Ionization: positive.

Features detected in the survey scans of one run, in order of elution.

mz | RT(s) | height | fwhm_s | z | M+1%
304.247 | 209 | 9.4e3 | 2 | - | -
470.216 | 209 | 2.1e4 | 2 | 1 | 27
284.057 | 209 | 6.6e3 | 3 | - | -
359.107 | 210 | 7.0e3 | 2 | - | -
177.951 | 210 | 5.6e3 | 2 | - | -
331.208 | 210 | 9.9e3 | 4 | 1 | 16
308.200 | 211 | 7.2e3 | 2 | - | -
236.999 | 211 | 6.2e3 | 8 | - | -
98.984 | 211 | 5.3e3 | 3 | - | -
241.978 | 211 | 3.1e4 | 2 | - | -
316.053 | 211 | 1.9e4 | 1 | - | -
188.917 | 211 | 1.4e4 | 3 | - | -
318.877 | 211 | 1.3e4 | 3 | - | -
151.034 | 211 | 1.2e4 | 2 | - | -
231.907 | 211 | 9.1e3 | 10 | - | -
484.455 | 211 | 1.1e4 | 2 | - | -
255.945 | 212 | 1.4e4 | 41 | - | -
770.913 | 212 | 7.9e3 | 2 | 2 | 103
671.363 | 212 | 5.1e3 | 3 | - | -
488.229 | 212 | 1.2e4 | 2 | - | -
882.891 | 212 | 5.5e3 | 2 | 2 | 89
171.150 | 213 | 3.9e4 | 2 | 1 | 9
502.241 | 213 | 5.3e3 | 2 | - | -
712.052 | 213 | 1.2e4 | 2 | 3 | 111
551.788 | 213 | 1.1e4 | 2 | 2 | 63
848.207 | 213 | 1.0e4 | 2 | - | -
689.881 | 214 | 1.9e4 | 3 | 2 | 59
678.773 | 214 | 1.4e4 | 3 | - | -
678.572 | 214 | 1.2e4 | 2 | - | -
689.627 | 214 | 1.2e4 | 2 | 2 | 134
847.962 | 214 | 1.1e4 | 2 | 2 | 72
678.976 | 214 | 8.7e3 | 2 | - | -
678.370 | 214 | 7.6e3 | 3 | - | -
847.709 | 214 | 5.7e3 | 2 | 1 | 73
608.306 | 214 | 9.3e3 | 3 | 3 | 86
599.074 | 215 | 1.5e4 | 2 | 2 | 39
598.820 | 215 | 1.0e4 | 3 | 2 | 108
312.197 | 215 | 2.7e4 | 2 | 1 | 18
798.090 | 215 | 5.3e3 | 2 | 3 | 136
715.393 | 216 | 6.5e3 | 3 | 3 | 71
695.879 | 216 | 8.9e3 | 3 | 2 | 95
476.911 | 216 | 6.0e3 | 2 | 3 | 80
272.933 | 216 | 8.1e3 | 11 | - | -
177.951 | 216 | 6.1e3 | 18 | - | -
706.878 | 216 | 5.3e3 | 3 | - | -
239.966 | 217 | 8.2e3 | 81 | - | -
633.841 | 217 | 6.3e3 | 2 | 2 | 73
236.168 | 217 | 6.1e3 | 4 | - | -
502.243 | 217 | 2.0e4 | 2 | 1 | 27
149.060 | 217 | 1.5e4 | 3 | - | -
524.860 | 217 | 5.6e3 | 3 | - | -
861.428 | 218 | 1.9e4 | 2 | 3 | 132
525.055 | 218 | 9.6e3 | 2 | - | -
655.812 | 218 | 8.2e3 | 2 | 2 | 125
647.076 | 218 | 2.7e4 | 3 | - | -
656.060 | 218 | 1.0e4 | 2 | 2 | 48
703.572 | 218 | 9.1e3 | 24 | 1 | 52
525.253 | 218 | 7.6e3 | 3 | - | -
312.152 | 218 | 5.6e3 | 2 | - | -
874.417 | 218 | 5.4e3 | 3 | - | -
786.423 | 218 | 8.8e3 | 2 | 3 | 110
524.851 | 218 | 6.2e3 | 3 | - | -
745.638 | 218 | 6.1e3 | 2 | 1 | 46
736.145 | 219 | 3.8e4 | 2 | 1 | 33
745.886 | 219 | 1.1e4 | 2 | 2 | 56
746.136 | 219 | 1.1e4 | 2 | - | -
596.910 | 219 | 1.0e4 | 2 | - | -
597.111 | 219 | 1.0e4 | 2 | - | -
596.711 | 219 | 7.0e3 | 2 | - | -
597.310 | 219 | 5.8e3 | 2 | - | -
994.171 | 219 | 5.3e3 | 2 | - | -
981.524 | 219 | 1.1e4 | 2 | 3 | 114
456.188 | 219 | 7.1e3 | 2 | 2 | 47
788.929 | 219 | 6.3e3 | 2 | 2 | 49
789.174 | 219 | 6.1e3 | 2 | - | -
326.209 | 219 | 4.1e4 | 2 | 1 | 22
371.266 | 219 | 6.6e3 | 22 | - | -
790.767 | 220 | 7.6e3 | 2 | 3 | 117
917.088 | 221 | 5.9e3 | 2 | - | -
737.403 | 221 | 3.8e4 | 2 | - | -
884.681 | 221 | 3.6e4 | 2 | - | -
884.878 | 221 | 3.2e4 | 2 | - | -
737.238 | 221 | 3.0e4 | 2 | 3 | 105
884.482 | 221 | 2.9e4 | 3 | 1 | 18
885.084 | 221 | 2.2e4 | 2 | - | -
737.735 | 221 | 2.2e4 | 2 | - | -
885.283 | 221 | 1.1e4 | 3 | - | -
884.277 | 221 | 1.1e4 | 2 | - | -
279.096 | 221 | 9.2e3 | 4 | - | -
892.070 | 221 | 6.5e3 | 2 | - | -
744.059 | 221 | 6.4e3 | 2 | - | -
764.416 | 221 | 5.3e3 | 3 | - | -
884.474 | 221 | 2.7e4 | 2 | 1 | 19
737.064 | 221 | 1.1e4 | 3 | 1 | 58
743.555 | 221 | 6.1e3 | 2 | 3 | 126
892.268 | 221 | 6.0e3 | 2 | - | -
892.463 | 221 | 5.9e3 | 3 | - | -
818.781 | 223 | 7.6e3 | 2 | 3 | 119
815.238 | 223 | 5.6e3 | 2 | - | -
870.107 | 223 | 5.2e3 | 2 | - | -
857.459 | 224 | 2.9e4 | 2 | 3 | 152
653.088 | 224 | 1.2e4 | 2 | 2 | 42
814.835 | 224 | 1.2e4 | 2 | - | -
814.633 | 224 | 1.2e4 | 2 | - | -
643.599 | 224 | 1.1e4 | 1 | - | -
815.041 | 224 | 1.0e4 | 2 | - | -
652.839 | 224 | 9.5e3 | 2 | 2 | 117
643.347 | 224 | 7.3e3 | 2 | 2 | 108
649.093 | 224 | 5.2e3 | 2 | - | -
294.186 | 224 | 1.8e4 | 3 | 1 | 22
398.764 | 224 | 5.7e3 | 4 | - | -
782.426 | 224 | 7.8e3 | 2 | - | -
782.685 | 224 | 6.2e3 | 2 | - | -
232.930 | 225 | 7.0e3 | 3 | - | -
337.226 | 225 | 5.9e3 | 2 | - | -
312.197 | 225 | 4.2e4 | 2 | 1 | 20
158.961 | 225 | 7.7e3 | 33 | - | -
837.452 | 225 | 7.8e3 | 2 | - | -
837.653 | 226 | 6.5e3 | 2 | - | -
837.261 | 226 | 5.7e3 | 3 | - | -
914.291 | 226 | 1.6e4 | 3 | - | -
853.258 | 226 | 9.7e3 | 2 | - | -
399.770 | 226 | 5.6e3 | 13 | - | -
773.416 | 226 | 5.3e3 | 3 | - | -
914.093 | 226 | 2.3e4 | 3 | - | -
913.891 | 226 | 1.8e4 | 2 | 1 | 21
761.585 | 226 | 1.4e4 | 20 | 1 | 36
853.464 | 226 | 8.6e3 | 2 | - | -
853.660 | 226 | 8.1e3 | 2 | - | -
862.090 | 226 | 7.4e3 | 3 | 3 | 84
913.691 | 226 | 6.8e3 | 2 | - | -
761.749 | 227 | 1.9e4 | 2 | 3 | 120
914.299 | 227 | 1.8e4 | 3 | - | -
914.498 | 227 | 1.4e4 | 2 | - | -
768.235 | 227 | 7.2e3 | 3 | - | -
914.685 | 227 | 6.8e3 | 3 | - | -
929.153 | 227 | 1.0e4 | 2 | 3 | 158
706.861 | 227 | 7.2e3 | 2 | - | -
697.369 | 227 | 6.8e3 | 3 | 2 | 52
862.416 | 227 | 5.7e3 | 4 | - | -
141.069 | 227 | 2.7e4 | 3 | 1 | 13
707.109 | 227 | 6.9e3 | 2 | - | -
385.146 | 228 | 2.8e4 | 2 | 1 | 16
204.175 | 229 | 5.5e3 | 2 | - | -
844.457 | 229 | 7.6e3 | 2 | - | -
232.927 | 229 | 7.5e3 | 8 | - | -
871.971 | 230 | 2.1e4 | 2 | 2 | 67
872.224 | 230 | 2.0e4 | 2 | - | -
871.717 | 230 | 1.1e4 | 2 | - | -
844.253 | 230 | 9.1e3 | 2 | - | -
844.048 | 230 | 5.8e3 | 3 | - | -
272.933 | 230 | 7.9e3 | 8 | - | -
115.054 | 230 | 5.8e3 | 5 | - | -
177.956 | 230 | 5.4e3 | 2 | - | -
758.567 | 230 | 2.1e4 | 24 | - | -
886.474 | 230 | 9.2e3 | 3 | 3 | 157
892.988 | 230 | 5.7e3 | 6 | 2 | 83
807.641 | 230 | 9.4e3 | 2 | - | -
807.438 | 230 | 9.0e3 | 3 | - | -
893.251 | 230 | 6.6e3 | 6 | - | -
785.707 | 231 | 6.2e3 | 2 | - | -
785.044 | 231 | 6.1e3 | 3 | 1 | 57
742.650 | 231 | 5.6e3 | 2 | 2 | 63
361.200 | 231 | 1.5e4 | 3 | - | -
778.170 | 231 | 9.6e3 | 2 | 2 | 59
622.944 | 231 | 8.8e3 | 2 | - | -
622.539 | 231 | 7.0e3 | 2 | - | -
623.151 | 231 | 6.3e3 | 2 | - | -
777.927 | 231 | 6.0e3 | 3 | 2 | 127
177.951 | 231 | 6.0e3 | 47 | - | -
622.742 | 232 | 9.6e3 | 3 | - | -
398.763 | 232 | 7.0e3 | 12 | 2 | 48
231.907 | 233 | 7.6e3 | 5 | - | -
852.788 | 234 | 1.1e4 | 2 | 3 | 160
649.581 | 234 | 8.2e3 | 2 | 2 | 48
805.426 | 234 | 6.1e3 | 2 | 3 | 102
649.335 | 234 | 5.6e3 | 2 | 2 | 108
866.115 | 234 | 5.5e3 | 2 | - | -
759.569 | 234 | 8.9e3 | 24 | - | -
399.771 | 235 | 9.0e3 | 13 | - | -
780.550 | 235 | 7.9e3 | 21 | 1 | 61
478.329 | 235 | 5.2e3 | 22 | - | -
808.581 | 235 | 7.2e3 | 5 | - | -
784.581 | 235 | 1.0e4 | 19 | - | -
232.930 | 236 | 7.2e3 | 3 | - | -
908.742 | 236 | 5.3e3 | 2 | 2 | 57
760.583 | 237 | 2.8e4 | 26 | - | -
785.583 | 237 | 9.0e3 | 9 | - | -
288.218 | 237 | 6.5e3 | 2 | - | -
782.563 | 238 | 1.3e4 | 22 | - | -
786.596 | 239 | 1.5e4 | 13 | - | -
255.942 | 240 | 1.1e4 | 4 | - | -
783.564 | 240 | 5.8e3 | 21 | - | -
714.703 | 240 | 5.8e3 | 2 | - | -
787.601 | 241 | 6.8e3 | 23 | - | -
714.379 | 241 | 6.0e3 | 3 | - | -
188.918 | 241 | 1.6e4 | 2 | - | -
272.933 | 241 | 8.2e3 | 6 | - | -
788.610 | 242 | 5.6e3 | 7 | - | -
255.945 | 243 | 9.3e3 | 2 | - | -
810.593 | 244 | 6.7e3 | 18 | - | -
810.607 | 244 | 5.7e3 | 5 | - | -
255.942 | 245 | 9.2e3 | 3 | - | -
781.557 | 245 | 6.0e3 | 7 | - | -
835.826 | 245 | 5.4e3 | 3 | - | -
788.622 | 245 | 5.3e3 | 5 | - | -
427.265 | 246 | 5.8e3 | 3 | - | -
236.999 | 247 | 5.5e3 | 13 | - | -
299.109 | 248 | 7.5e3 | 3 | - | -
345.205 | 248 | 5.4e3 | 2 | - | -
782.568 | 248 | 7.1e3 | 4 | 1 | 64
771.081 | 249 | 5.5e3 | 2 | - | -
368.239 | 251 | 9.3e3 | 2 | - | -
255.942 | 251 | 1.0e4 | 8 | - | -
213.146 | 252 | 7.0e3 | 3 | - | -
357.141 | 253 | 5.2e3 | 3 | - | -
471.183 | 253 | 4.0e4 | 2 | 1 | 19
844.435 | 253 | 1.5e4 | 2 | - | -
844.638 | 253 | 1.3e4 | 2 | - | -
844.235 | 253 | 1.1e4 | 2 | - | -
844.836 | 253 | 8.8e3 | 2 | - | -
266.170 | 254 | 7.7e3 | 2 | - | -
481.141 | 256 | 3.1e4 | 3 | 1 | 18
479.142 | 257 | 2.8e4 | 3 | 1 | 20
439.163 | 257 | 5.4e3 | 3 | - | -
237.002 | 257 | 5.3e3 | 3 | - | -
255.945 | 257 | 9.8e3 | 4 | - | -
786.603 | 257 | 5.1e3 | 3 | - | -
202.215 | 257 | 1.1e4 | 2 | - | -
290.074 | 257 | 9.3e3 | 4 | - | -
272.933 | 257 | 8.3e3 | 18 | - | -
353.227 | 259 | 6.7e3 | 3 | - | -
987.737 | 259 | 5.6e3 | 2 | 2 | 106
786.595 | 259 | 5.2e3 | 5 | - | -
277.117 | 260 | 7.8e3 | 2 | - | -
262.236 | 260 | 1.4e4 | 2 | - | -
236.999 | 260 | 5.9e3 | 6 | - | -
199.182 | 261 | 1.8e4 | 3 | 1 | 12
414.300 | 262 | 6.2e3 | 5 | - | -
412.284 | 263 | 1.8e4 | 2 | 1 | 30
430.294 | 263 | 1.3e4 | 2 | 1 | 28
252.636 | 263 | 1.0e4 | 2 | - | -
504.265 | 263 | 5.9e3 | 2 | - | -
414.294 | 263 | 6.2e3 | 3 | - | -
585.265 | 264 | 5.4e3 | 3 | - | -
246.151 | 264 | 2.3e4 | 4 | - | -
216.098 | 265 | 5.1e3 | 3 | - | -
181.085 | 265 | 5.5e3 | 2 | - | -
927.343 | 270 | 7.8e3 | 3 | - | -
927.466 | 270 | 5.5e3 | 4 | - | -
241.978 | 271 | 2.6e4 | 1 | - | -
316.053 | 271 | 1.6e4 | 1 | - | -
318.875 | 271 | 1.5e4 | 2 | - | -
231.907 | 271 | 1.1e4 | 120 | - | -
188.914 | 271 | 1.1e4 | 3 | - | -
273.953 | 271 | 7.5e3 | 13 | - | -
218.151 | 272 | 5.7e3 | 20 | - | -
236.999 | 272 | 6.0e3 | 11 | - | -
557.219 | 274 | 1.1e4 | 3 | 1 | 49
141.069 | 274 | 4.1e4 | 2 | 1 | 11
278.191 | 274 | 3.4e4 | 2 | - | -
115.053 | 274 | 5.1e3 | 2 | - | -
126.991 | 275 | 5.9e3 | 27 | - | -
287.170 | 276 | 7.9e3 | 3 | - | -
272.933 | 277 | 9.2e3 | 13 | - | -
367.137 | 277 | 6.7e3 | 3 | - | -
218.148 | 277 | 5.8e3 | 8 | - | -
250.177 | 278 | 1.0e4 | 7 | - | -
367.132 | 278 | 6.4e3 | 3 | - | -
126.990 | 280 | 5.3e3 | 4 | - | -
115.053 | 280 | 2.8e4 | 2 | - | -
292.513 | 280 | 1.1e4 | 1 | - | -
170.095 | 280 | 5.5e3 | 2 | - | -
272.933 | 280 | 8.7e3 | 4 | - | -
218.151 | 282 | 5.4e3 | 2 | - | -
760.580 | 283 | 1.0e4 | 10 | - | -
223.063 | 283 | 7.5e3 | 2 | - | -
786.597 | 283 | 5.2e3 | 16 | - | -
292.150 | 284 | 2.0e4 | 3 | - | -
583.257 | 284 | 8.5e3 | 2 | 1 | 36
215.093 | 284 | 5.5e3 | 124 | - | -
236.999 | 285 | 7.2e3 | 23 | - | -
165.046 | 285 | 7.1e3 | 170 | 2 | 18
156.041 | 285 | 1.1e4 | 261 | 2 | 15
147.035 | 286 | 5.7e3 | 152 | - | -
218.151 | 286 | 5.4e3 | 3 | - | -
359.290 | 286 | 5.3e3 | 2 | - | -
177.953 | 287 | 5.4e3 | 10 | - | -
260.166 | 288 | 6.7e3 | 4 | - | -
353.153 | 289 | 5.8e3 | 3 | - | -
349.244 | 289 | 5.3e3 | 3 | 1 | 31
355.260 | 290 | 1.1e4 | 3 | 1 | 25
353.158 | 290 | 6.5e3 | 3 | - | -
761.578 | 290 | 5.5e3 | 2 | - | -
218.151 | 290 | 6.0e3 | 5 | - | -
130.966 | 291 | 3.1e4 | 171 | - | -
309.129 | 291 | 1.6e4 | 3 | 1 | 17
365.274 | 291 | 6.1e3 | 3 | - | -
177.953 | 292 | 5.4e3 | 13 | - | -
126.989 | 292 | 5.6e3 | 12 | - | -
299.182 | 294 | 3.5e4 | 3 | 1 | 13
414.298 | 294 | 8.1e3 | 3 | - | -
218.148 | 295 | 5.9e3 | 10 | - | -
126.993 | 295 | 6.4e3 | 6 | - | -
255.942 | 297 | 1.3e4 | 41 | - | -
142.976 | 298 | 4.0e4 | 219 | - | -
614.181 | 298 | 8.7e3 | 4 | 1 | 37
344.218 | 298 | 6.2e3 | 3 | 1 | 27
82.014 | 298 | 7.9e3 | 261 | - | -
385.303 | 298 | 6.7e3 | 3 | - | -
288.287 | 299 | 9.0e3 | 3 | - | -
385.308 | 299 | 6.0e3 | 3 | - | -
245.077 | 299 | 7.4e3 | 2 | - | -
255.945 | 299 | 1.2e4 | 2 | - | -
198.939 | 301 | 1.9e4 | 3 | - | -
316.051 | 301 | 1.5e4 | 2 | - | -
188.917 | 301 | 1.4e4 | 1 | - | -
101.949 | 301 | 1.3e4 | 44 | - | -
318.874 | 301 | 1.2e4 | 1 | - | -
316.929 | 301 | 9.4e3 | 1 | - | -
77.037 | 301 | 6.7e3 | 1 | - | -
414.299 | 301 | 2.4e4 | 3 | 1 | 27
167.011 | 301 | 1.8e4 | 124 | - | -
415.299 | 301 | 6.6e3 | 3 | 1 | 19
254.246 | 301 | 6.6e3 | 3 | - | -
158.960 | 302 | 1.2e4 | 133 | - | -
200.236 | 303 | 3.6e4 | 3 | 1 | 14
208.943 | 304 | 6.9e3 | 174 | - | -
218.148 | 304 | 6.4e3 | 26 | - | -
443.234 | 305 | 6.1e3 | 2 | - | -
288.287 | 305 | 3.0e4 | 3 | 1 | 18
126.991 | 305 | 5.8e3 | 9 | - | -
177.948 | 306 | 5.1e3 | 17 | - | -
215.158 | 306 | 4.0e4 | 3 | 1 | 13
537.205 | 306 | 2.2e4 | 3 | 1 | 22
535.204 | 306 | 2.0e4 | 3 | 1 | 24
318.104 | 306 | 1.3e4 | 3 | 1 | 15
218.151 | 306 | 6.1e3 | 2 | - | -
236.999 | 307 | 6.5e3 | 2 | - | -
255.248 | 308 | 9.8e3 | 3 | - | -
214.251 | 309 | 1.3e4 | 3 | - | -
184.002 | 310 | 1.4e4 | 224 | - | -
348.988 | 310 | 7.1e3 | 4 | - | -
350.985 | 310 | 6.6e3 | 4 | - | -
373.274 | 311 | 1.3e4 | 3 | 1 | 26
235.630 | 311 | 9.8e3 | 3 | - | -
355.261 | 311 | 9.3e3 | 3 | 1 | 35
256.299 | 311 | 6.8e3 | 3 | - | -
388.306 | 311 | 6.6e3 | 3 | 1 | 24
288.287 | 312 | 5.4e3 | 3 | - | -
236.999 | 312 | 6.4e3 | 8 | - | -
228.267 | 312 | 7.5e3 | 2 | - | -
230.246 | 313 | 2.9e4 | 3 | 1 | 16
218.151 | 314 | 5.9e3 | 6 | - | -
272.933 | 315 | 9.7e3 | 44 | - | -
239.966 | 315 | 9.5e3 | 21 | - | -
123.040 | 315 | 1.4e4 | 270 | - | -
238.216 | 316 | 6.9e3 | 3 | - | -
839.672 | 317 | 7.3e3 | 2 | - | -
839.471 | 317 | 7.6e3 | 3 | - | -
839.265 | 317 | 5.8e3 | 3 | - | -
298.272 | 319 | 1.9e4 | 3 | 1 | 21
320.254 | 319 | 1.1e4 | 3 | 1 | 20
174.127 | 319 | 2.4e4 | 3 | 1 | 14
388.322 | 319 | 1.1e4 | 3 | - | -
324.234 | 320 | 1.8e4 | 3 | 1 | 21
236.999 | 321 | 5.9e3 | 39 | - | -
239.966 | 321 | 9.2e3 | 8 | - | -
168.028 | 321 | 6.2e3 | 3 | - | -
255.942 | 322 | 1.5e4 | 30 | - | -
232.924 | 323 | 7.1e3 | 3 | - | -
126.989 | 323 | 5.6e3 | 8 | - | -
358.294 | 324 | 1.0e4 | 3 | 1 | 25
453.167 | 325 | 8.1e3 | 3 | 1 | 23
415.206 | 325 | 7.9e3 | 4 | - | -
438.194 | 325 | 5.5e3 | 2 | - | -
415.211 | 325 | 6.8e3 | 3 | - | -
268.261 | 326 | 3.6e4 | 3 | 1 | 18
429.369 | 326 | 2.6e4 | 3 | 1 | 25
346.197 | 326 | 2.0e4 | 3 | 1 | 17
238.109 | 327 | 2.4e4 | 3 | 2 | 21
459.465 | 327 | 2.3e4 | 3 | 1 | 6
159.075 | 327 | 6.3e3 | 3 | - | -
325.139 | 327 | 5.9e3 | 3 | 1 | 19
232.927 | 328 | 7.0e3 | 2 | - | -
126.994 | 328 | 5.3e3 | 4 | - | -
288.197 | 328 | 1.6e4 | 3 | 1 | 19
370.293 | 328 | 5.2e3 | 3 | - | -
337.234 | 329 | 6.4e3 | 6 | 1 | 19
293.207 | 329 | 6.3e3 | 5 | 1 | 20
399.770 | 330 | 5.3e3 | 41 | - | -
468.306 | 330 | 9.6e3 | 3 | - | -
758.568 | 330 | 6.1e3 | 29 | - | -
457.229 | 330 | 7.2e3 | 3 | - | -
298.041 | 331 | 3.3e4 | 2 | - | -
362.885 | 331 | 2.8e4 | 1 | - | -
88.951 | 331 | 2.5e4 | 2 | - | -
241.977 | 331 | 1.8e4 | 2 | - | -
316.051 | 331 | 1.2e4 | 1 | - | -
318.874 | 331 | 1.2e4 | 2 | - | -
